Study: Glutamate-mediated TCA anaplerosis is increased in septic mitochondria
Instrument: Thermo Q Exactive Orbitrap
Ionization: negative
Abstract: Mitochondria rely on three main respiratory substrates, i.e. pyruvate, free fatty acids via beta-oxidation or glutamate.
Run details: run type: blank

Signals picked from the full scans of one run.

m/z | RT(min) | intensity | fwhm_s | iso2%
139.077 | 19.57 | 2.3e7 | 3 | -
87.045 | 19.58 | 2.1e7 | 4 | -
159.103 | 19.59 | 2.6e8 | 10 | -
139.077 | 19.59 | 2.5e7 | 2 | -
87.045 | 19.60 | 2.1e7 | 2 | -
139.077 | 19.61 | 2.5e7 | 2 | -
159.103 | 19.69 | 2.9e8 | 7 | -
171.103 | 19.69 | 2.5e7 | 63 | -
87.045 | 19.69 | 2.4e7 | 7 | -
139.077 | 19.73 | 2.8e7 | 11 | -
87.045 | 19.85 | 2.5e7 | 10 | -
159.103 | 19.91 | 3.1e8 | 9 | -
187.098 | 19.91 | 1.6e7 | 26 | -
139.077 | 19.93 | 2.4e7 | 3 | -
139.077 | 20.00 | 2.1e7 | 3 | -
159.103 | 20.02 | 3.1e8 | 7 | -
139.077 | 20.02 | 2.8e7 | 7 | -
159.103 | 20.12 | 3.5e8 | 6 | -
87.045 | 20.12 | 2.9e7 | 11 | -
171.103 | 20.13 | 3.0e7 | 22 | -
139.077 | 20.20 | 3.0e7 | 7 | -
87.045 | 20.20 | 2.8e7 | 5 | -
159.103 | 20.28 | 3.7e8 | 3 | -
139.077 | 20.29 | 3.3e7 | 3 | -
159.103 | 20.35 | 3.5e8 | 6 | -
87.045 | 20.36 | 2.9e7 | 7 | -
160.106 | 20.40 | 2.9e7 | 2 | -
87.045 | 20.40 | 2.7e7 | 3 | -
139.077 | 20.44 | 3.3e7 | 4 | -
159.103 | 20.44 | 3.5e8 | 8 | -
87.045 | 20.47 | 2.8e7 | 6 | -
87.045 | 20.53 | 2.8e7 | 4 | -
159.103 | 20.57 | 3.9e8 | 8 | -
139.077 | 20.57 | 3.2e7 | 2 | -
139.077 | 20.61 | 3.4e7 | 12 | -
87.045 | 20.62 | 2.9e7 | 2 | -
159.103 | 20.64 | 4.0e8 | 7 | -
187.098 | 20.72 | 3.1e7 | 48 | -
87.045 | 20.74 | 3.5e7 | 2 | -
159.103 | 20.76 | 4.6e8 | 7 | -
